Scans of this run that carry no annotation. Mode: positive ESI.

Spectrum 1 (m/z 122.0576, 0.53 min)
mz = { 56.965,60.987,72.937,78.997,90.948,97.008,99.003,104.009,116.966,122.059 };
intensity = { 7,10,18,18,10,100,18,15,8,9 };

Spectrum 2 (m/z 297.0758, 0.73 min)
mz = { 62.961,84.960,102.970,189.079,279.064,297.076 };
intensity = { 4,100,8,5,9,88 };

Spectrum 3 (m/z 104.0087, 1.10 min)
mz = { 56.965,58.066,60.987,62.930,78.997,84.960,97.008,99.003 };
intensity = { 2,6,10,2,24,10,100,10 };

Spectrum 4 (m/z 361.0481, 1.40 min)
mz = { 56.894,81.871,135.151,333.053,334.055,361.048 };
intensity = { 5,6,6,100,11,10 };

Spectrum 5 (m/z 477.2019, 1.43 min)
mz = { 84.960,102.970,253.086,271.097,281.082,289.108,299.092,300.094,317.102 };
intensity = { 43,5,6,16,10,8,100,4,30 };

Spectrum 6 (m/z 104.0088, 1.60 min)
mz = { 56.965,58.066,60.987,78.997,84.960,97.008,99.003 };
intensity = { 4,6,10,21,15,100,8 };

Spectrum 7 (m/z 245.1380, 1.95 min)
mz = { 58.989,59.900,76.103,85.029,91.867,199.124,227.117,245.136 };
intensity = { 4,4,5,24,5,8,23,100 };

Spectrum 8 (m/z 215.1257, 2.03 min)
mz = { 84.960,102.970,120.094,123.142,157.026,158.928,176.938,194.949,204.932,215.126 };
intensity = { 13,3,3,3,7,11,12,4,4,100 };

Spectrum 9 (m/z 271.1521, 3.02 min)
mz = { 80.024,86.097,91.866,95.047,123.042,138.066,139.073,181.084,183.063,271.152 };
intensity = { 6,4,2,8,4,10,23,5,27,100 };

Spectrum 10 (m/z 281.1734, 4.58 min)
mz = { 79.103,91.865,91.870,118.043,136.823,281.172 };
intensity = { 7,12,10,9,9,100 };

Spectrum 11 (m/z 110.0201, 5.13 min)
mz = { 67.055,72.937,77.999,81.070,86.007,87.004,88.004,90.948,96.009 };
intensity = { 5,3,13,3,3,100,2,3,9 };

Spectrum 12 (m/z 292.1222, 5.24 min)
mz = { 51.924,53.009,56.966,160.917,243.127,261.137,269.106,287.117,288.120 };
intensity = { 5,5,7,8,29,9,31,100,9 };

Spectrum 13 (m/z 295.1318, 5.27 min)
mz = { 81.070,123.041,179.043,196.078,237.111,295.131 };
intensity = { 10,11,10,9,10,100 };

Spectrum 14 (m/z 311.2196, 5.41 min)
mz = { 66.910,91.868,93.988,97.902,103.123,104.079,123.042,237.111,305.107,311.219 };
intensity = { 6,8,5,6,6,5,12,10,6,100 };

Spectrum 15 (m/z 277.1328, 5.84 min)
mz = { 69.070,84.960,165.199,170.060,213.080,230.956,231.092,277.134 };
intensity = { 5,8,6,7,13,8,9,100 };

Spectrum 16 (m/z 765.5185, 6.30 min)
mz = { 245.141,253.149,255.164,271.158,273.175,281.142,299.153,317.164,523.331,524.334 };
intensity = { 6,6,22,5,10,32,100,21,57,5 };

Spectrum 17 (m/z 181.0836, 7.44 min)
mz = { 56.965,57.935,98.961,116.972,123.042,123.081,139.988,140.069,148.961,181.084 };
intensity = { 9,6,7,100,12,4,26,3,3,7 };

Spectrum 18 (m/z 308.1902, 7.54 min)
mz = { 56.965,90.953,128.888,267.164,283.020,285.174,303.184,308.190 };
intensity = { 7,6,7,10,6,100,67,10 };

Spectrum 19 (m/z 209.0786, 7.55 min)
mz = { 83.113,84.960,117.959,121.101,135.970,144.119,149.060,165.924,185.997,209.079 };
intensity = { 6,28,100,7,23,7,12,6,11,15 };

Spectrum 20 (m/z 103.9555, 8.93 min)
mz = { 58.066,60.081,62.929,71.069 };
intensity = { 16,6,100,4 };

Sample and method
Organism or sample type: Pseudomonas psychrophila
Acquired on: Q Exactive
Preparation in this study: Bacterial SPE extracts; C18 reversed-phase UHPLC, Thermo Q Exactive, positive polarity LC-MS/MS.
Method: C18 RP, positive, Q Exactive
Dataset: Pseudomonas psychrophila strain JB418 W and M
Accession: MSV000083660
